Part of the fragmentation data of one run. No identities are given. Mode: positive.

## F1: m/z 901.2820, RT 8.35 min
172.9535[402]
240.9469[478]
685.4374[526]
686.7991[314]
687.1332[391]
687.4710[302]
818.2173[254]
818.5635[345]
819.2206[217]
837.9034[325]
838.2397[320]
852.2432[636]
852.5796[1024]
852.9097[668]
853.2462[339]
853.5801[352]
871.9206[387]
872.2598[356]
881.5984[229]
881.9360[475]
882.2683[360]
901.2825[10000]

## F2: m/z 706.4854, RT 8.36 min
117.0569[85]
447.2875[111]
495.2653[204]
551.3251[320]
607.3936[325]
608.3958[165]
663.4568[404]
686.1266[141]
686.4670[150]
686.8026[3525]
687.1371[2920]
687.4722[1692]
687.8048[772]
688.1377[286]
702.8082[92]
703.4692[99]
703.7202[147]
703.9694[167]
704.2195[106]
704.4708[94]
704.8005[90]
706.4854[10000]

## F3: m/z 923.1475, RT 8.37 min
157.0948[185]
685.4357[160]
686.8065[101]
852.2490[120]
852.5863[88]
866.9219[465]
867.2573[755]
867.5935[563]
867.9229[259]
868.2638[142]
872.2626[112]
900.9483[554]
901.2821[731]
901.6182[600]
901.9503[406]
902.2839[156]
920.2966[775]
920.6298[1217]
920.9626[925]
921.2979[512]
921.6317[396]
923.1472[10000]

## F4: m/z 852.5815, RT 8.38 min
104.9572[353]
175.1067[143]
186.9718[338]
447.2870[137]
685.4383[10000]
686.4420[4924]
686.8053[220]
687.1332[338]
687.4495[1591]
688.4532[203]
706.1502[175]
706.4872[148]
791.2750[153]
791.7789[137]
799.2086[160]
799.5412[176]
803.8898[138]
823.2318[152]
828.5613[312]
832.9028[237]
833.2336[138]
852.5812[6392]

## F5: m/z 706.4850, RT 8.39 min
186.0990[80]
389.2430[92]
409.2565[80]
495.2628[169]
496.2679[79]
551.3257[242]
552.3320[81]
607.3923[288]
608.3947[109]
663.4581[249]
664.4619[114]
686.4655[93]
686.8029[2844]
687.1380[2786]
687.4717[1471]
687.8059[675]
688.1414[295]
688.4759[86]
703.7199[97]
704.2149[77]
704.8126[87]
706.4852[10000]

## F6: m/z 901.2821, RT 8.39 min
172.9534[591]
240.9478[720]
685.4360[276]
686.8061[300]
687.1417[278]
687.4766[330]
818.2324[263]
818.5559[311]
837.5701[350]
837.9102[350]
852.2430[467]
852.5823[884]
852.9125[591]
853.2506[310]
853.5827[232]
871.5941[352]
871.9245[313]
872.2562[342]
872.9461[266]
881.5980[238]
882.2560[236]
901.2811[10000]

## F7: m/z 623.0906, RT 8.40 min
157.0940[316]
429.2783[105]
539.9963[106]
608.7378[129]
609.0717[82]
619.4317[61]
620.4808[65]
621.4206[206]
623.0897[10000]

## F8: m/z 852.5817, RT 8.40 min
104.9575[186]
186.9709[456]
685.4384[10000]
686.4424[5015]
686.7977[226]
687.1380[466]
687.4473[1602]
687.8057[142]
688.4514[254]
706.4877[304]
789.5356[153]
794.2034[159]
798.8806[156]
799.2059[177]
803.8834[202]
828.2336[178]
828.5624[264]
828.8839[157]
832.9052[163]
833.2349[153]
849.2319[159]
852.5830[6685]

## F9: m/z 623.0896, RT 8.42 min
104.9556[133]
157.0952[220]
206.1193[59]
209.9214[66]
429.2695[69]
540.0056[188]
558.0181[65]
603.4197[71]
609.0758[79]
609.4055[64]
620.1645[56]
621.4169[253]
623.0887[10000]

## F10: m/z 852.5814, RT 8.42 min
104.9556[298]
186.9704[452]
607.3973[155]
685.4365[10000]
686.4408[5430]
686.8001[456]
687.1368[285]
687.4467[1364]
688.4525[168]
706.1531[198]
791.2745[192]
799.2107[170]
799.5460[196]
803.8844[229]
805.7917[254]
806.0403[259]
806.2890[198]
828.2422[174]
828.5641[289]
828.9018[208]
833.2445[210]
852.5808[8003]

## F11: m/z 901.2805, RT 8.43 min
172.9546[439]
240.9465[402]
685.4354[337]
686.8015[334]
687.1395[303]
687.4731[499]
706.4763[293]
818.2186[243]
837.5714[286]
837.9084[356]
838.2339[294]
838.5706[298]
843.5736[323]
852.2484[799]
852.5798[615]
852.9122[753]
853.2499[415]
853.5770[273]
871.9310[364]
872.2607[337]
872.5946[275]
901.2813[10000]

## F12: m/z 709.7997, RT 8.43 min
551.3262[268]
607.3914[291]
663.4543[276]
664.4559[109]
686.8026[3486]
687.1366[3667]
687.4706[2356]
687.8065[951]
688.1407[362]
688.4719[147]
705.8121[162]
706.1490[5151]
706.4838[10000]
706.8192[8027]
706.9718[273]
707.1539[3730]
707.2205[443]
707.4839[1696]
707.7209[279]
707.8206[497]
707.9722[154]
708.1540[166]

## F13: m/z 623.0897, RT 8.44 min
157.0939[136]
186.9684[67]
477.9794[62]
539.9996[179]
541.0074[68]
603.4053[54]
608.7549[58]
609.0775[55]
619.4240[71]
619.6539[69]
619.7581[76]
619.9141[52]
621.0231[57]
621.4196[273]
623.0892[10000]

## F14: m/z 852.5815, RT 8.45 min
104.9575[421]
685.4371[8145]
686.4401[4019]
686.8005[660]
687.1374[400]
687.4478[1108]
706.1478[428]
769.2711[219]
791.5262[274]
798.8676[269]
799.2139[227]
803.8759[218]
804.2153[256]
805.5323[238]
805.7905[435]
816.7899[262]
828.2280[334]
828.5609[503]
828.8978[356]
833.2333[261]
848.9123[225]
852.5812[10000]

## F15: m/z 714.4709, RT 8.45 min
623.0944[187]
686.1281[133]
686.4584[191]
686.8019[9692]
687.1362[10000]
687.4704[6719]
687.8055[3318]
688.1407[1671]
688.4743[571]
688.8067[229]
689.1523[143]
694.4636[152]
696.2099[270]
696.4622[178]
696.7217[178]
697.2166[134]
710.8115[173]
711.1407[393]
711.2166[162]
711.4755[458]
711.8198[213]
712.1472[146]

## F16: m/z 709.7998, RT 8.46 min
607.3878[141]
663.4566[145]
686.8023[2756]
687.1359[2749]
687.4711[1671]
687.8057[752]
688.1391[270]
705.8099[170]
706.1490[5210]
706.4842[10000]
706.8185[7764]
706.9695[333]
707.1532[3440]
707.2199[501]
707.4833[1709]
707.7228[353]
707.8205[412]
707.9694[156]
708.1561[130]
708.2215[102]

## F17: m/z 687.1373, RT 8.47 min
685.4378[10000]
687.1367[9814]

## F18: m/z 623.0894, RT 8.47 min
80.9912[61]
99.0409[85]
101.0583[58]
104.9568[106]
157.0951[154]
176.0410[57]
186.9689[62]
206.1174[79]
371.2308[97]
389.2424[57]
475.9906[58]
477.9810[62]
487.3156[70]
540.0038[242]
558.0093[97]
608.7328[111]
609.0770[87]
609.4114[102]
619.4124[85]
619.9263[76]
621.4187[213]
623.0887[10000]

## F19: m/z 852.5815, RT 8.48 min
685.4378[4431]
686.4405[2205]
686.8061[392]
687.1371[593]
687.4609[625]
706.1518[449]
706.4860[667]
798.8807[482]
799.2178[326]
803.5458[302]
803.8804[356]
804.2197[368]
805.5394[280]
805.7870[393]
806.0404[507]
806.2839[385]
823.2278[352]
828.2249[381]
828.5616[551]
828.8911[424]
848.5771[264]
852.5815[10000]

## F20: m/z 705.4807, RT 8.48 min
117.0571[310]
157.0759[318]
186.0996[344]
380.2352[305]
438.2810[347]
447.2849[341]
467.3063[344]
496.3244[448]
505.3326[316]
554.3698[345]
563.3746[307]
681.4586[298]
686.8032[5662]
687.1371[6930]
687.4729[3847]
687.8056[1602]
688.1435[416]
701.8145[540]
702.1449[738]
702.4832[486]
703.4667[368]
705.4790[10000]

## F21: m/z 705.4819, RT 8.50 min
117.0580[442]
186.0995[346]
313.1847[271]
351.2141[279]
389.2417[400]
438.2803[361]
447.2856[433]
467.3018[346]
505.3309[317]
525.3505[295]
554.3687[338]
621.4182[304]
679.4634[292]
686.8011[4842]
687.1373[5353]
687.4706[3063]
687.8087[1054]
688.1403[273]
701.8101[430]
702.1450[693]
703.7233[396]
705.4783[10000]

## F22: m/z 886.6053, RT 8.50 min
686.7986[171]
687.1335[225]
706.1522[303]
706.4868[419]
706.8170[302]
828.2279[215]
828.5691[383]
833.2299[179]
837.5750[267]
837.9075[514]
838.2413[385]
838.5742[177]
842.5635[216]
857.2470[202]
857.5847[255]
857.9184[185]
862.2489[174]
862.5872[231]
867.2554[198]
867.5854[274]
882.9244[170]
886.6059[10000]

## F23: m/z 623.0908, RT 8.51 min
99.0450[88]
104.9576[284]
157.0939[232]
215.1461[125]
268.9803[131]
371.2324[97]
477.9835[167]
540.0032[353]
542.0253[93]
558.0187[97]
608.7455[120]
609.0768[77]
619.4130[88]
619.7557[169]
620.0568[81]
620.4089[114]
620.9996[96]
621.4254[254]
623.0895[10000]

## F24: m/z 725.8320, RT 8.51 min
685.4376[10000]
686.4407[5010]
686.8001[238]
687.1352[250]
687.4454[1163]
688.4458[168]
703.4502[172]
705.4767[522]
705.8129[590]
706.1495[3538]
706.4852[3162]
706.8178[1503]
706.9728[226]
707.1567[878]
707.2197[347]
707.4828[612]
707.7203[287]
722.1632[353]
722.2305[364]
722.4877[272]
722.7271[145]
725.8326[5806]

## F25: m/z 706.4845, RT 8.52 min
117.0572[55]
186.0996[55]
389.2450[74]
409.2587[56]
447.2846[78]
496.3245[58]
496.8302[53]
554.3684[53]
679.4607[60]
686.8024[583]
687.1364[533]
687.4700[297]
687.8047[151]
688.1392[78]
706.4845[10000]

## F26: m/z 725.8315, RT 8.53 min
685.4374[10000]
686.4406[4648]
686.8038[203]
687.1380[240]
687.4456[1194]
703.4533[129]
705.4743[489]
705.8126[687]
706.1491[3831]
706.4839[2732]
706.8187[1871]
706.9684[346]
707.1522[1042]
707.2200[462]
707.4802[713]
707.7209[221]
721.9792[110]
722.1648[293]
722.2318[219]
722.4866[337]
724.1493[173]
725.8304[7007]

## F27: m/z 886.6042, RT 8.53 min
706.1496[363]
706.4897[412]
706.8216[247]
780.5237[208]
803.5508[203]
803.8851[195]
828.2285[226]
828.5651[461]
828.8963[208]
837.5714[304]
837.9116[439]
838.2444[346]
842.3062[278]
842.5635[270]
842.8172[231]
856.9103[198]
857.2514[306]
857.5812[237]
862.2441[236]
862.5887[223]
883.5701[296]
886.6027[10000]

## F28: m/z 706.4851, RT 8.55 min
117.0576[74]
186.0986[51]
389.2421[58]
409.2576[64]
438.2823[77]
447.2880[64]
467.3013[67]
496.3271[59]
686.8021[346]
687.1378[273]
687.4727[199]
687.8061[93]
706.4847[10000]

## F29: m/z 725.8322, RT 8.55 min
685.4373[8438]
686.4415[4114]
687.4449[1013]
688.4450[136]
703.4514[122]
705.4769[409]
705.8150[406]
706.1501[4011]
706.4845[3784]
706.8196[2225]
706.9705[323]
707.1509[1038]
707.2205[323]
707.4792[599]
707.7190[294]
707.8229[125]
722.1681[289]
722.2305[266]
722.4862[345]
722.7341[126]
724.1513[129]
725.8320[10000]

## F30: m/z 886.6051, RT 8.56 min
651.4362[179]
706.1498[400]
706.4841[479]
706.8192[257]
725.4993[178]
803.5522[166]
823.2301[168]
828.2252[223]
828.5642[258]
828.8900[196]
833.2295[210]
837.5670[576]
837.9045[493]
838.2379[464]
838.5766[265]
842.3162[297]
842.5632[227]
842.8107[304]
843.0580[190]
857.2496[301]
857.5786[172]
886.6047[10000]

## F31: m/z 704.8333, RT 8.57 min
117.0574[3479]
175.1073[3186]
186.0991[3101]
380.2384[2407]
389.2422[3655]
409.2581[3508]
438.2809[3579]
447.2860[3035]
467.3007[2474]
496.3251[2803]
496.8297[2051]
505.3320[3635]
525.3466[2240]
554.3664[3096]
563.3755[2017]
679.4630[2357]
686.8002[9263]
687.1404[10000]
687.4745[4580]
701.4753[5332]
701.8107[3416]
702.1491[2311]

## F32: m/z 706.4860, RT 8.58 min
117.0578[61]
389.2429[50]
438.2841[51]
447.2873[66]
467.3040[65]
496.3262[52]
686.8007[147]
687.1365[145]
687.4719[90]
706.4857[10000]

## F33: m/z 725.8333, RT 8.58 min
117.0568[87]
559.5138[91]
685.4387[5610]
686.4410[3101]
687.4439[685]
688.4512[101]
705.4787[320]
705.8141[364]
706.1509[3303]
706.4850[3262]
706.8212[1973]
706.9691[173]
707.1536[899]
707.2183[252]
707.4825[550]
707.7202[147]
722.1633[152]
722.2336[205]
722.4838[226]
722.7265[126]
724.1553[97]
725.8325[10000]

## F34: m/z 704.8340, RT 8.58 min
99.0435[3535]
117.0573[5747]
175.1072[6816]
186.0990[7505]
351.2160[3728]
380.2362[5049]
389.2402[5293]
409.2611[6001]
438.2814[5703]
447.2861[7002]
467.3021[5376]
496.3252[5918]
505.3324[5659]
525.3471[3828]
621.4193[4612]
679.4620[5713]
686.8041[9951]
687.1379[10000]
687.4703[5986]
701.4788[5518]
701.8091[5400]
702.1486[4290]

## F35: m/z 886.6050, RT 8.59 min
706.1508[523]
706.4846[496]
706.8127[361]
725.5015[229]
823.2305[232]
823.5606[237]
828.2203[213]
828.5645[390]
832.9055[240]
833.5712[265]
837.5673[469]
837.9072[496]
838.2444[449]
838.5840[265]
842.3122[312]
842.5604[446]
842.8176[245]
856.9100[277]
857.2480[386]
862.2531[264]
862.5795[317]
886.6044[10000]

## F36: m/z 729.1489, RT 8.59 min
685.4387[5034]
686.4421[2588]
687.4456[572]
688.4479[103]
705.4777[323]
705.8102[371]
706.1511[5776]
706.4854[5786]
706.8194[3660]
707.1526[1600]
707.2277[191]
707.4883[702]
707.8201[227]
725.1610[166]
725.4985[5234]
725.8326[10000]
726.1670[7603]
726.5018[3835]
726.8367[1440]
727.1700[552]
727.5121[159]

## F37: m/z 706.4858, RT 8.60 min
117.0574[61]
186.1000[56]
389.2419[68]
438.2799[59]
447.2858[64]
496.3260[81]
686.8023[76]
687.1371[72]
706.4853[10000]

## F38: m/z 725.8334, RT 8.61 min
389.2435[98]
447.2896[117]
685.4379[4250]
686.4416[1908]
687.4430[557]
705.4769[150]
705.8158[169]
706.1503[2832]
706.4858[2932]
706.8198[1743]
706.9702[94]
707.1548[814]
707.2218[175]
707.4821[375]
707.7235[104]
721.9775[115]
722.1642[204]
722.2291[212]
722.4885[317]
722.7346[133]
724.1559[117]
725.8327[10000]

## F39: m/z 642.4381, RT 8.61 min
157.0958[258]
176.0410[64]
186.9693[114]
215.1408[104]
371.2321[78]
429.2714[105]
559.5164[706]
560.5156[229]
577.4805[170]
603.4035[62]
622.7555[80]
642.4375[10000]

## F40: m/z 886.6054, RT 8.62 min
706.1529[603]
706.4882[758]
706.8169[566]
707.1506[326]
725.8307[316]
769.0056[253]
805.7958[254]
828.2230[248]
833.2393[357]
837.5768[476]
837.9118[754]
838.2407[421]
838.5730[389]
842.3107[417]
842.5641[481]
856.9228[290]
857.2508[565]
857.5853[312]
862.2426[348]
862.5800[445]
882.5979[242]
886.6048[10000]

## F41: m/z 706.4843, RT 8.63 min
117.0572[52]
175.1066[53]
186.0982[61]
389.2400[67]
409.2588[53]
438.2804[78]
467.3043[65]
706.4844[10000]

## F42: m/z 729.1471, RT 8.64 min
685.4370[3250]
686.4409[1842]
687.4444[346]
705.4791[120]
705.8132[117]
706.1490[4375]
706.4836[4727]
706.8181[3083]
707.1530[1393]
707.4861[545]
707.8215[144]
725.1597[215]
725.4966[5015]
725.8317[10000]
726.1662[7593]
726.5003[3821]
726.8358[1494]
727.1696[477]
727.5065[119]

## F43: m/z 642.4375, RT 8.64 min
99.0424[77]
157.0936[131]
206.1146[79]
295.1726[66]
353.2150[60]
371.2264[96]
411.2593[66]
487.3253[57]
559.5123[619]
560.5174[241]
561.5190[67]
577.4811[81]
621.4129[63]
628.4135[96]
628.7658[69]
639.0948[97]
642.4357[10000]

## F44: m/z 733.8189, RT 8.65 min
687.1363[183]
695.9610[125]
705.4756[199]
705.8147[338]
706.1496[9912]
706.4836[10000]
706.8184[6396]
707.1533[4043]
707.4888[1791]
707.8201[891]
708.1524[206]
710.4796[156]
710.7244[132]
713.4764[138]
713.8233[129]
715.8145[206]
721.4857[149]
730.1561[250]
730.4957[420]
730.8271[484]
731.1667[280]
731.5010[147]

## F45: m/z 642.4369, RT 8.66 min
104.9569[55]
157.0937[248]
215.1428[115]
371.2266[82]
429.2759[112]
545.3562[58]
559.5150[544]
560.5165[186]
577.4835[117]
629.0896[54]
639.4211[103]
640.4243[65]
642.4356[10000]

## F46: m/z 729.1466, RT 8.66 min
685.4354[2876]
686.4398[1547]
687.4446[342]
706.1490[4263]
706.4832[4514]
706.8182[2783]
707.1526[1152]
707.4872[497]
707.8234[113]
725.1563[221]
725.4965[5596]
725.8309[10000]
726.1653[8135]
726.5010[4165]
726.8334[1404]
727.1684[472]
727.5002[171]

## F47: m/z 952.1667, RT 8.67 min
157.0957[189]
706.1454[213]
706.4828[233]
706.8164[190]
871.5911[243]
871.9308[303]
872.2570[183]
890.9373[279]
891.2747[403]
891.6072[442]
891.9431[202]
892.2766[164]
905.6135[165]
905.9464[155]
906.2880[192]
920.6249[336]
920.9592[362]
921.2881[279]
949.9782[311]
950.3079[195]
950.6501[250]
952.1649[10000]

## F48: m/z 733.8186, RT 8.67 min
696.2136[240]
705.4766[157]
705.8135[161]
706.1481[9893]
706.4819[10000]
706.8170[6396]
707.1516[4011]
707.4860[1967]
707.8180[782]
708.1554[188]
710.9753[123]
713.4727[237]
713.8058[179]
714.1419[119]
721.4742[158]
721.7303[167]
730.1565[154]
730.4888[372]
730.8224[273]
731.1595[207]
731.4971[241]
731.8268[121]

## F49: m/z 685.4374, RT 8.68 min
519.2552[53]
642.1025[54]
661.4513[86]
661.7853[164]
662.1176[85]
685.4368[10000]

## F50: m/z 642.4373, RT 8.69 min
104.9576[69]
157.0934[209]
215.1425[55]
429.2678[59]
559.5148[611]
560.5168[184]
577.4739[112]
628.7492[54]
639.1086[70]
639.4086[95]
642.4360[10000]

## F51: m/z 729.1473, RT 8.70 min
685.4368[2219]
686.4404[1294]
687.4443[297]
706.1493[3325]
706.4835[3245]
706.8182[2346]
707.1520[1091]
707.4863[320]
707.8241[120]
725.1592[195]
725.4965[5220]
725.8312[10000]
726.1660[7949]
726.5001[3870]
726.8348[1421]
727.1683[494]
727.5022[138]

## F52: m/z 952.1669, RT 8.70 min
157.0949[183]
706.1472[200]
706.4790[300]
706.8176[144]
707.1536[146]
871.5991[189]
871.9254[334]
872.2613[214]
872.6008[146]
890.9451[290]
891.2761[432]
891.6015[353]
891.9409[273]
905.6295[214]
905.9538[242]
906.2788[276]
920.6268[187]
920.9611[457]
921.2956[324]
949.9755[157]
950.3145[182]
952.1660[10000]

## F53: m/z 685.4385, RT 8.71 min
661.4495[114]
661.7867[109]
662.1198[62]
685.4369[10000]

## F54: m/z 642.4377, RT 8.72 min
99.0398[85]
157.0935[233]
158.0951[70]
177.0917[96]
206.1178[82]
215.1436[56]
371.2312[74]
429.2649[85]
487.3181[79]
559.5157[676]
560.5189[162]
577.4766[107]
628.0881[125]
628.7488[80]
638.7756[77]
639.4245[124]
640.4214[56]
642.4363[10000]

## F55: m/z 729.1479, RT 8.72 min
685.4372[2043]
686.4407[1005]
687.4430[222]
706.1495[2534]
706.4838[2786]
706.8181[1769]
707.1525[806]
707.4860[337]
707.8252[108]
725.1609[211]
725.4968[5356]
725.8314[10000]
726.1658[7578]
726.5009[3789]
726.8346[1440]
727.1691[523]
727.5009[154]

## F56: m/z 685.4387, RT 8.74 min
519.2582[52]
661.4513[123]
661.7848[169]
662.1179[85]
685.4376[10000]

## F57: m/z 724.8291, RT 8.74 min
389.2447[385]
409.2599[375]
438.2792[503]
447.2852[451]
467.3039[489]
685.4373[10000]
686.4415[4661]
687.4460[592]
706.1494[5829]
706.4829[7107]
706.8200[3449]
707.1520[1466]
707.4833[484]
721.1579[812]
721.4856[2716]
721.7311[3358]
721.8295[634]
721.9838[3011]
722.2338[1831]
722.4858[1387]
722.7346[614]
724.8251[8022]

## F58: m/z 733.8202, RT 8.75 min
104.9561[243]
696.2122[185]
705.4769[191]
706.1503[9160]
706.4835[10000]
706.8176[6157]
707.1531[3518]
707.4863[2172]
707.8219[784]
708.1627[234]
710.4750[255]
710.7290[370]
710.9756[228]
713.4703[168]
713.8084[161]
715.4795[217]
721.4804[258]
730.1600[273]
730.4918[472]
730.8259[399]
731.1618[195]
731.4927[202]

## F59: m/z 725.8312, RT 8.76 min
117.0571[76]
186.0995[91]
380.2352[66]
409.2553[64]
438.2790[94]
447.2866[69]
505.3293[59]
525.3469[69]
679.4603[62]
685.4371[1475]
686.4401[682]
687.4447[181]
706.1486[901]
706.4824[952]
706.8187[552]
707.1528[264]
707.4866[96]
721.9835[100]
722.2322[228]
722.4804[153]
722.7355[81]
725.8313[10000]

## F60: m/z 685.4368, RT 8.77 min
519.2580[68]
661.4513[152]
661.7789[85]
662.1227[129]
662.4570[63]
685.4363[10000]

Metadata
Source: Paenibacillus
Acquired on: impact HD
Run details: time: 96 h; material: bacterial culture extract; medium: Nutrient Broth; treatment: no additive
Dataset: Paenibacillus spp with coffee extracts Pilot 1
